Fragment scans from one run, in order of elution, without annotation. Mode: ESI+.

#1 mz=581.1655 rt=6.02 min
mz_array: [144.9581,224.9540,242.9500,243.0069,245.8977,248.0684,265.1256,355.1540,357.1414,369.1291,371.1595,384.7624,425.1368,438.2033,464.0246,524.2722,536.2060,543.1412]
intensity_array: [24,57,46,37,36,32,45,53,48,29,100,47,41,30,33,38,28,37]

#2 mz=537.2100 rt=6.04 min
mz_array: [156.0735,156.9499,181.0859,234.9927,251.1878,284.8926,323.0074,334.2094,334.9338,359.8353,369.1980,370.1508,370.2159,371.1720,372.2637,410.8510,499.0281,535.4137]
intensity_array: [58,70,55,64,58,53,47,82,56,56,47,52,55,100,50,52,58,62]

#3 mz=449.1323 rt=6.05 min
mz_array: [127.0359,145.1069,178.9789,186.0827,191.0375,195.0748,310.2166,365.1492,369.1521,371.1691,383.1497,387.1466,389.1905,391.7547,405.1711,412.4622,420.1848,426.2169]
intensity_array: [58,85,65,72,54,66,66,82,57,58,100,64,62,73,69,64,59,82]

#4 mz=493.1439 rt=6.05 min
mz_array: [106.0608,142.0589,172.8236,192.0125,193.0205,194.0116,243.1140,269.8062,357.1297,366.1564,367.1434,383.1596,401.1629,403.1819,405.1505,407.2042,423.1653,491.1539]
intensity_array: [63,52,82,60,55,51,45,45,47,55,51,100,49,47,55,55,59,55]

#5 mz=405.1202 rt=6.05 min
mz_array: [135.0431,142.0542,144.0872,167.9938,172.9073,192.1422,196.0546,201.0491,244.0505,249.0631,262.0173,277.0066,283.2652,293.1282,300.9657,333.1660,365.1441,387.1554]
intensity_array: [89,59,74,72,90,74,69,67,59,100,62,79,57,80,56,69,64,52]

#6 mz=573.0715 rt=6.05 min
mz_array: [149.0235,209.0658,217.0953,235.0988,251.1727,253.1093,283.0815,306.8361,321.1465,323.0861,359.1447,371.1528,373.1628,384.1136,439.1497,445.2013,525.2891,529.1277]
intensity_array: [82,41,40,65,100,35,42,34,42,36,41,40,40,78,37,37,41,36]

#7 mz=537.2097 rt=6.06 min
mz_array: [109.1472,110.9763,156.0736,178.1201,191.0266,241.0379,285.2288,287.1649,311.1500,318.0619,351.1673,369.1961,371.1703,371.2125,391.4832,426.1555,516.1834,522.3878]
intensity_array: [43,57,62,50,49,58,49,57,48,45,45,100,51,45,49,48,48,63]

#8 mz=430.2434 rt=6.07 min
mz_array: [98.9865,100.1124,142.1373,152.1305,198.0579,224.2090,225.2161,237.2767,274.9040,283.2491,309.0786,309.2634,351.1263,355.2031,370.1128,371.1599,372.1756,414.2996]
intensity_array: [20,31,33,25,22,100,28,24,25,22,27,21,21,20,22,21,40,28]

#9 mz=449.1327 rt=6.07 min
mz_array: [107.0058,132.0762,140.1464,156.0711,195.0777,205.9839,245.9853,256.0118,283.2424,301.9715,349.1859,351.1271,365.1455,385.1454,419.1896,420.1944,423.1656,438.1662]
intensity_array: [71,58,67,60,60,58,57,64,64,56,83,54,100,76,81,62,60,56]

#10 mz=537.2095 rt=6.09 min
mz_array: [152.0890,180.9765,200.1053,228.0818,252.7392,285.9895,296.3403,302.0792,304.0264,337.1492,371.1553,383.1566,383.8270,402.1604,477.4158,491.2168,525.2081,534.3057]
intensity_array: [79,57,74,60,90,62,76,74,98,66,71,66,100,59,59,66,78,67]

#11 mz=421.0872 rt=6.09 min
mz_array: [141.0883,146.9815,147.9886,160.9827,162.0176,203.0452,221.0527,251.9523,278.8952,321.1472,322.1431,360.3347,383.1488,401.1672,419.1758,419.2288]
intensity_array: [33,60,10,39,26,42,32,11,29,100,44,37,22,20,15,29]

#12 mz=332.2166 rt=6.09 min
mz_array: [182.0733,208.1063,240.2719,241.2655,242.1643,250.1674,332.2156]
intensity_array: [39,41,46,100,17,29,26]

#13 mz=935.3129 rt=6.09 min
mz_array: [146.9841,221.0535,230.0458,285.1251,297.8875,307.7300,321.1421,322.1461,324.2578,332.9579,419.1909,420.8645,421.1805,421.2307,422.2356,539.3828,635.7446,735.7776]
intensity_array: [17,8,9,9,6,7,26,13,6,8,19,8,6,100,38,7,6,7]

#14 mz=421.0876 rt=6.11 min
mz_array: [146.9828,148.9830,149.0170,219.1979,220.9251,221.0585,265.0745,280.0731,287.0946,303.0833,311.1084,321.1458,322.1432,327.1853,337.1785,355.7816,376.1840,419.2859]
intensity_array: [100,39,49,47,35,62,36,26,35,33,43,27,34,43,32,33,33,45]

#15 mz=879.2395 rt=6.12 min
mz_array: [107.9655,154.0861,221.8371,226.9451,305.2458,363.2573,365.1361,366.1369,370.2322,409.6991,414.1748,424.8590,474.0040,474.1253,537.3981,537.9971,538.3831,635.3434]
intensity_array: [9,9,9,9,9,9,100,19,9,9,9,10,9,9,43,9,11,9]

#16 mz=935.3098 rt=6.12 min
mz_array: [155.0536,174.1242,195.0031,203.0470,221.0591,305.0580,321.1451,349.9717,419.1787,420.2004,421.2323,422.2342,423.2378,537.3999,560.9493,674.0626,761.8699,933.4945]
intensity_array: [11,11,13,12,11,14,16,14,38,12,100,20,23,13,11,12,13,14]

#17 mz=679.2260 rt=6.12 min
mz_array: [123.1254,142.1589,167.0797,308.0409,333.2177,357.1446,371.1639,405.1916,410.3842,413.1426,421.2362,457.2852,492.0995,495.1551,579.3400,593.0005,599.2155,676.3795]
intensity_array: [38,49,53,55,44,100,64,41,40,31,32,45,27,34,30,37,33,29]

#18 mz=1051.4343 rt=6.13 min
mz_array: [302.0895,315.7806,371.1631,537.3926,538.3955,539.3365,539.3953,540.4057]
intensity_array: [3,3,6,100,39,3,15,4]

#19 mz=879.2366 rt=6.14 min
mz_array: [123.9394,198.9836,251.8227,319.8609,331.8529,337.2295,364.7570,365.1346,365.2894,366.1367,367.1393,368.1539,369.2102,371.1528,537.3943,538.3925,539.4095,565.1380]
intensity_array: [9,10,10,9,9,10,13,100,10,22,16,10,9,13,22,11,25,9]

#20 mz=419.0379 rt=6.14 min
mz_array: [105.0713,131.0901,136.8861,144.0755,146.9807,181.8799,221.0581,247.0669,264.2035,285.1183,286.1072,304.0385,321.1561,357.1305,359.2210,376.3499,417.1530]
intensity_array: [78,100,65,74,80,83,56,46,9,67,44,9,65,39,46,37,46]

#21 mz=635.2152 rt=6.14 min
mz_array: [129.9827,158.9613,215.9480,226.9530,240.9671,245.1716,273.8528,286.0634,357.1462,358.1505,366.1343,371.1555,371.1906,439.1840,475.3089,537.3844,565.1333,609.9126]
intensity_array: [58,55,50,55,53,61,73,56,62,68,65,61,56,53,59,100,53,83]

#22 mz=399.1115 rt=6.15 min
mz_array: [115.0556,117.0883,119.0823,134.0830,140.9205,213.9405,251.1063,283.2596,324.6789,337.1930,338.4147,351.7573,357.1606]
intensity_array: [43,37,49,36,38,5,40,100,5,32,5,22,25]

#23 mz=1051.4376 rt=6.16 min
mz_array: [537.3937,538.3979,539.3926,540.3935]
intensity_array: [100,45,11,5]

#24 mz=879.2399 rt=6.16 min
mz_array: [156.9528,159.9843,228.8249,244.7948,274.8947,311.9094,315.1657,362.2452,365.1346,366.1402,367.1725,452.8401,536.9129,537.3908,538.4091,541.4141,602.9289,672.3224]
intensity_array: [6,7,8,7,6,8,6,5,100,23,5,6,5,11,10,6,6,6]

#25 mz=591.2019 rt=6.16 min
mz_array: [107.9655,144.0732,194.0427,195.0920,196.0384,198.9724,308.1248,365.1375,371.1595,422.0659,461.2648,476.4684,505.2594,507.0953,510.0711,537.3973,566.1087,575.1370]
intensity_array: [96,100,72,63,76,80,44,35,70,59,83,39,59,63,61,61,48,76]

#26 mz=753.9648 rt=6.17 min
mz_array: [105.0748,115.0599,120.0871,121.0780,132.0803,158.9639,220.9281,251.0651,270.9819,281.0796,309.0735,371.1554,393.0963,409.1676,428.1490,501.1119,536.1246,735.1309]
intensity_array: [48,64,43,54,49,49,45,53,40,100,71,45,42,42,75,44,41,40]

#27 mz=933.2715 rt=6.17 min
mz_array: [132.8598,250.1864,307.2415,321.1367,362.9160,369.1952,371.1501,387.0664,394.8344,415.1841,419.1782,420.1940,422.2131,537.4065,593.2817,634.1050,685.6349,749.2873]
intensity_array: [49,30,33,27,30,37,35,43,35,28,100,58,27,40,39,30,32,32]

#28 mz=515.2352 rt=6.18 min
mz_array: [105.0048,115.0202,116.0289,129.9556,133.0295,135.0064,135.0387,139.8145,143.0166,144.0177,205.1223,276.0505,285.1048,356.0404,371.1668,457.9490,486.2841,513.3752]
intensity_array: [14,13,16,13,10,10,17,13,100,14,12,10,10,9,24,9,10,14]

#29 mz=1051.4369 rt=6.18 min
mz_array: [537.3932,538.3974,539.4008]
intensity_array: [100,41,11]

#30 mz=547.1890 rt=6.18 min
mz_array: [105.9503,107.0821,155.0560,219.9438,263.9899,273.2042,288.1981,325.0536,333.1394,335.6779,343.9952,345.1442,363.1090,371.1595,411.4570,470.2197,476.2595,518.6059]
intensity_array: [61,73,92,73,39,49,100,59,67,90,24,45,67,73,24,71,92,69]

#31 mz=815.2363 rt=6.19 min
mz_array: [243.1199,250.1830,260.0402,292.9137,299.1356,301.2045,303.2043,347.1215,371.1630,440.1395,455.0150,464.2399,537.3926,538.3870,609.7797,689.3967,707.3527,795.0520]
intensity_array: [30,27,20,20,19,19,20,20,29,21,23,27,100,70,29,24,21,28]

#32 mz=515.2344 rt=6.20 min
mz_array: [105.0040,115.0211,143.0166,144.0212,183.8121,187.1352,231.1245,279.2341,283.1656,294.0183,339.1985,349.1825,354.0153,371.1514,372.1836,389.1086,501.1736,512.2618]
intensity_array: [20,26,100,20,21,18,16,16,15,20,23,16,16,22,20,16,20,18]

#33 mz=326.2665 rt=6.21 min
mz_array: [134.9370,154.9868,158.9487,172.9285,186.2277,187.1678,190.9387,190.9607,233.9927,245.1895,249.9815,254.2794,296.1825,307.9951,310.3047]
intensity_array: [39,55,45,48,100,21,66,30,32,29,26,63,63,43,39]

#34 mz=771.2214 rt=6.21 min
mz_array: [134.9994,141.0858,145.0254,243.1159,256.0184,257.0671,288.9249,289.1855,336.2250,399.1842,403.1545,407.2048,506.9513,632.0261,639.0554,719.6436,726.0916,749.0903]
intensity_array: [70,70,73,73,76,80,88,100,66,66,78,70,68,66,76,83,75,70]

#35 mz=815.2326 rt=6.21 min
mz_array: [135.0040,176.1019,191.0845,226.9529,331.9034,429.8451,463.2626,480.9400,524.1182,537.3896,538.4009,539.4016,540.3997,558.1240,601.4239,664.0670,733.5167,778.1943]
intensity_array: [69,63,55,42,47,63,51,63,46,67,100,44,51,58,64,49,71,50]

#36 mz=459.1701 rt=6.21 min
mz_array: [155.0956,217.9794,255.0321,265.1488,275.8786,284.9871,302.1027,303.1107,318.0870,319.0994,333.1167,360.1373,365.1484,368.7780,371.1587,383.1796,437.1673,451.2147]
intensity_array: [79,75,91,58,77,72,100,53,81,54,75,98,53,67,89,61,61,56]

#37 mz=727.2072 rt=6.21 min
mz_array: [155.1080,158.9637,194.9195,199.0929,214.8819,228.1237,247.1042,284.3122,303.1418,371.1613,376.2068,387.1481,402.3318,422.2453,479.2567,537.3966,588.6846,649.7713]
intensity_array: [90,93,86,65,93,79,77,65,67,72,65,79,72,74,67,75,100,70]

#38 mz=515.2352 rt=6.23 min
mz_array: [104.9991,115.0225,133.0318,143.0149,144.0276,161.0230,161.0987,169.0249,186.9256,205.1308,221.9644,232.8858,238.1268,371.1782,376.8246,383.1562,512.3293,513.3074]
intensity_array: [61,85,100,76,28,26,30,25,32,32,26,24,28,26,29,28,30,34]

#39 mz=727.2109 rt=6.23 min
mz_array: [142.0591,158.9637,169.1491,199.0929,214.1179,244.1223,271.1479,289.1651,302.6742,326.8969,346.9434,346.9879,347.1622,372.1528,529.3344,539.4146,622.4259,641.3466]
intensity_array: [29,34,38,43,31,32,35,38,33,34,31,30,30,33,37,30,42,100]

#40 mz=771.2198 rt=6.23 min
mz_array: [141.0905,156.0731,226.9528,228.1297,271.1650,420.2273,507.2873,537.3924,538.4074,541.3809,615.1136,645.3599,685.3544,687.3965,687.4539,688.3569,723.7122,757.0970]
intensity_array: [60,69,59,50,66,65,54,100,72,53,57,54,57,66,66,66,76,51]

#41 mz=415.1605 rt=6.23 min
mz_array: [226.0033,284.2618,285.1080,289.8833,331.9251,357.1414,369.7111,371.1653,372.0107,372.1607]
intensity_array: [26,44,40,22,100,66,24,65,25,50]

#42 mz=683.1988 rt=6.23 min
mz_array: [165.0185,171.0726,201.1181,232.0876,262.1026,271.1486,274.1325,287.1374,289.1447,317.1966,331.8961,371.1647,391.1842,557.2972,597.3219,601.3896,616.4224,651.3804]
intensity_array: [52,40,54,46,48,52,36,46,53,40,38,38,50,43,100,40,45,49]

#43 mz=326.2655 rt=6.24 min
mz_array: [105.0691,130.8258,136.9325,159.9363,163.9506,164.9358,174.9944,179.9444,186.2202,187.2223,196.9169,198.1420,202.0185,219.1181,261.1646,265.2200,292.0218,297.0016]
intensity_array: [100,66,56,33,69,41,48,34,48,71,36,59,67,56,57,71,62,62]

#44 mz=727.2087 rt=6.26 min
mz_array: [159.0667,171.0597,188.0593,199.0902,214.1122,227.1328,293.6908,302.1413,353.0835,359.1982,399.1843,423.8255,435.2054,437.1924,524.1092,569.7032,575.7236,657.7303]
intensity_array: [62,62,70,72,67,67,67,62,62,70,67,59,73,62,58,72,58,100]

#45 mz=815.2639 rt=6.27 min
mz_array: [301.1409,537.3959,538.3956,539.3913]
intensity_array: [5,100,41,11]

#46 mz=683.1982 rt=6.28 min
mz_array: [133.0662,142.0615,158.9687,171.0648,213.1056,327.1884,371.1511,375.2114,377.2111,383.1562,388.4532,402.2518,405.1634,419.2181,436.2331,524.8884,537.3937,681.1282]
intensity_array: [56,48,44,100,44,48,45,55,48,44,51,47,44,49,60,46,63,45]

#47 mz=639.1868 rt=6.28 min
mz_array: [171.0621,199.0940,201.0663,218.0729,243.1158,265.2946,279.0645,288.1638,298.8777,303.1335,365.1929,371.1640,382.9264,391.1899,418.9268,537.3722,553.3016,554.2853]
intensity_array: [38,65,43,45,63,42,39,54,42,41,39,100,41,78,38,40,55,52]

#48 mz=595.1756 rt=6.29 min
mz_array: [127.0389,129.0630,155.0703,171.0630,183.1042,200.1015,271.1421,287.1428,303.1405,317.1157,317.1434,331.1660,347.1718,461.5292,509.2769,510.2745,543.6524,552.1404]
intensity_array: [51,50,49,64,63,75,46,66,49,95,49,69,67,45,100,89,49,49]

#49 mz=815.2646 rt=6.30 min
mz_array: [301.1408,537.3924,538.3942,539.3937,540.3891]
intensity_array: [4,100,39,11,3]

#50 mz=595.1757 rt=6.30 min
mz_array: [127.0403,139.0740,155.0653,175.1574,186.0788,243.1218,259.1162,287.1396,303.1389,331.1667,353.3522,375.2147,385.1682,409.4200,469.2410,488.7441,509.2760,590.1197]
intensity_array: [31,27,40,26,27,83,52,39,37,30,31,30,30,31,36,36,100,29]

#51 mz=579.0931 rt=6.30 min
mz_array: [110.0305,160.9848,193.0398,222.9466,231.2331,236.7281,240.9540,245.0713,288.0320,298.2407,301.1393,302.1418,319.1558,349.1819,371.1533,383.1634,576.2766,577.3215]
intensity_array: [16,13,15,14,15,14,15,14,14,13,100,31,15,14,15,14,14,13]

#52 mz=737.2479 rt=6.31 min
mz_array: [158.9660,240.9666,246.7817,342.7886,372.1676,400.9112,406.2007,448.2341,456.1356,457.2670,524.1219,537.3951,538.3974,539.3861,568.8854,650.4868,733.4508,733.5479]
intensity_array: [43,47,36,64,43,39,34,42,35,47,46,100,65,45,40,46,39,36]

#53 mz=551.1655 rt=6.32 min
mz_array: [112.0493,121.0602,125.0584,127.0390,155.0662,156.0800,160.1754,171.0610,186.0824,186.0868,199.0892,200.1022,216.0958,287.1485,303.1395,442.2961,454.2124,465.2422]
intensity_array: [80,36,36,34,69,42,34,71,66,34,39,41,37,77,36,42,37,100]

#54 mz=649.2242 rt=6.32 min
mz_array: [145.9712,195.0444,202.1542,265.0513,283.0883,305.0470,349.6844,353.1393,371.1589,371.9875,382.1009,391.3257,509.3331,519.0088,537.4053,561.5989,611.1608,641.0034]
intensity_array: [69,84,78,78,76,100,67,64,72,74,79,81,74,78,69,74,69,91]

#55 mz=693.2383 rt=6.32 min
mz_array: [196.9670,283.2658,345.2400,359.1563,366.1452,366.9187,371.1549,371.1933,403.0902,419.1628,436.7924,449.0649,461.2082,461.8924,525.2726,538.3885,577.8596,688.8997]
intensity_array: [86,84,77,88,79,98,81,72,79,72,74,77,81,81,77,91,100,84]

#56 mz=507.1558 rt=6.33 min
mz_array: [112.0524,120.9901,130.0211,144.0323,155.0706,167.0820,171.0681,175.1470,203.9917,306.2195,308.0018,312.0212,341.2650,383.1754,421.2207,435.2091,483.7151,505.3395]
intensity_array: [52,57,53,55,56,52,49,52,51,50,55,50,49,48,100,51,62,99]

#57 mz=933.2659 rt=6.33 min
mz_array: [146.9780,243.9418,251.8287,291.8312,351.0181,371.1641,419.1099,419.1833,421.2415,438.2037,492.8538,537.3916,537.4700,538.3954,538.6888,650.2173,654.8692,764.2764]
intensity_array: [8,8,8,7,8,8,7,27,11,10,8,100,7,49,8,7,8,7]

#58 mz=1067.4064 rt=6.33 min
mz_array: [247.0508,288.9280,313.1823,358.0934,466.7599,508.1300,537.3769,538.4009,551.3920,553.3680,554.3842,554.4326,555.3724,594.2310,621.7404,701.7890,705.3207,890.7347]
intensity_array: [40,30,31,56,36,42,31,56,31,100,43,34,47,31,39,36,31,30]

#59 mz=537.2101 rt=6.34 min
mz_array: [107.0841,131.0422,144.0874,250.1861,262.1079,288.8505,305.3185,319.9604,325.3048,369.1871,371.1577,383.2537,385.1613,386.1932,406.4501,494.2161,525.7557,534.3237]
intensity_array: [65,56,61,65,74,67,56,60,60,100,83,67,60,60,72,67,62,79]

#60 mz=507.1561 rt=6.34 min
mz_array: [118.0464,127.0366,171.0620,199.0967,248.0939,257.7665,259.1231,292.0593,311.0309,318.3639,331.8418,371.1640,381.1861,421.2180,441.1504,458.9461,492.2183,505.2722]
intensity_array: [35,36,66,38,36,42,36,38,36,49,52,47,61,100,40,37,49,40]

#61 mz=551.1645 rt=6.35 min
mz_array: [127.0361,139.0742,142.0568,156.0845,171.0588,171.1117,186.0857,200.0967,215.0837,217.0578,246.9166,302.2866,303.1408,313.1933,372.1529,465.2468,487.5049,527.5640]
intensity_array: [77,50,50,66,100,43,78,51,62,43,65,48,48,46,57,48,48,59]

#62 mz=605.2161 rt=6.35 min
mz_array: [133.0846,309.8145,311.1222,337.1818,357.1641,412.0062,436.1193,437.2256,438.2416,489.8676,493.2388,537.3954,538.3919,539.3547,539.3962,542.2520,542.7666,589.4092]
intensity_array: [54,39,41,61,41,39,38,100,41,36,40,74,42,46,50,49,41,44]

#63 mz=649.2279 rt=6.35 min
mz_array: [133.9838,159.9640,243.1749,299.9347,334.1299,344.1281,371.1515,389.1636,431.8157,438.4083,481.2569,482.2503,500.0070,507.3995,523.9223,537.3758,562.5903,588.4722]
intensity_array: [68,59,100,75,66,97,61,61,97,71,71,80,61,75,61,69,64,63]

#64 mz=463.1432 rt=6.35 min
mz_array: [115.0534,128.0633,161.7967,176.0016,180.9978,186.0857,199.0916,219.9822,245.1029,333.9771,337.1633,377.1972,384.1855,385.2848,401.1669,417.1609,419.1765,453.9499]
intensity_array: [56,46,48,47,44,46,44,52,52,60,100,52,51,74,48,53,45,52]

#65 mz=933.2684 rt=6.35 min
mz_array: [220.9426,226.9529,257.7665,365.9019,371.1898,386.1776,389.1675,420.3009,421.1377,421.2353,520.1253,529.9163,533.1374,537.3940,538.3978,600.1215,611.3533,674.0102]
intensity_array: [23,22,27,25,24,25,22,22,27,47,24,22,24,100,70,27,25,25]

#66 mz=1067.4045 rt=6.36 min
mz_array: [107.9653,270.9685,276.1133,351.1899,371.1617,384.0919,482.2415,537.3990,539.3918,551.2570,553.3705,554.3785,557.3914,558.4908,594.8091,649.3453,719.3461,909.6347]
intensity_array: [40,40,46,32,48,44,32,39,39,40,100,67,45,50,39,37,54,35]

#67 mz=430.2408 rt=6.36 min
mz_array: [97.1045,125.1320,137.0537,160.8362,161.0609,181.1130,200.9225,268.1452,297.2316,301.7608,311.1818,311.2968,312.2980,315.0099,322.2322,324.3256,367.1821,372.1797]
intensity_array: [33,47,25,35,30,32,35,35,20,52,18,100,94,15,31,23,19,33]

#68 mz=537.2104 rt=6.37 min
mz_array: [149.0969,153.0599,164.1137,170.1108,216.9756,234.9992,304.0226,310.1013,334.7630,359.1489,369.2009,385.1651,387.1715,403.1704,503.3501,523.4575,524.6877,527.6597]
intensity_array: [43,34,39,44,47,100,36,39,42,39,42,36,54,44,40,43,35,48]

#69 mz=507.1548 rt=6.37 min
mz_array: [111.0392,112.0547,146.0963,197.7919,218.0734,230.1089,243.1218,265.1163,365.1597,371.1579,371.3392,381.1679,383.0821,401.1508,401.1787,419.1875,421.2169,505.3251]
intensity_array: [27,35,32,31,35,28,31,27,30,62,35,26,28,28,31,28,100,55]

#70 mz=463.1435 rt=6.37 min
mz_array: [127.0383,140.0782,155.0683,162.9735,171.0674,187.0126,199.0957,202.0270,206.0211,253.0082,262.9721,273.9414,293.1349,308.7184,327.8223,363.1885,377.1884,378.1044]
intensity_array: [57,58,45,52,46,50,73,61,45,48,52,55,51,64,50,49,100,46]

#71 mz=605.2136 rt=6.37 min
mz_array: [169.9473,177.1122,184.8984,229.9549,277.3117,289.0026,315.1828,318.9358,329.1100,371.1651,404.0820,419.1916,427.5044,437.2420,537.3807,538.3917,545.5845,559.2387]
intensity_array: [44,33,34,35,50,48,39,37,29,37,36,34,33,36,100,42,33,32]

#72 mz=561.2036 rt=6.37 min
mz_array: [174.0110,228.9992,243.9792,252.8880,261.1127,265.9627,295.2104,299.0081,416.1978,417.2420,452.0774,493.9151,502.3326,518.3518,521.5831,529.6091,543.5734,559.1587]
intensity_array: [75,84,66,100,75,86,71,68,70,66,73,71,73,70,73,98,82,70]

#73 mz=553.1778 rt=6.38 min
mz_array: [135.0086,177.0990,189.1252,200.8632,217.8912,218.0793,279.1442,283.2626,314.1801,383.1522,387.2459,438.3039,467.2419,512.2301,520.3066,532.2414,551.1212,551.3549]
intensity_array: [15,17,22,14,16,14,15,17,12,18,14,11,12,13,14,12,13,100]

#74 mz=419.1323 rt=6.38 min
mz_array: [159.1143,161.0179,171.0648,182.0167,203.1743,240.9792,254.1746,293.1418,298.3029,300.1310,306.2685,316.6686,326.3969,372.2718,380.3873,387.2380,416.8559]
intensity_array: [79,100,49,87,68,60,72,60,74,62,66,43,60,53,62,30,36]

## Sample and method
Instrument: maXis
Sample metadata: run type: standard; method: Bruker maXis qTOF, positive ESI, C18 reversed phase LC-MS/MS; material: natural product library compound MLS001049018
Project: NIH Natural Products Library
Accession: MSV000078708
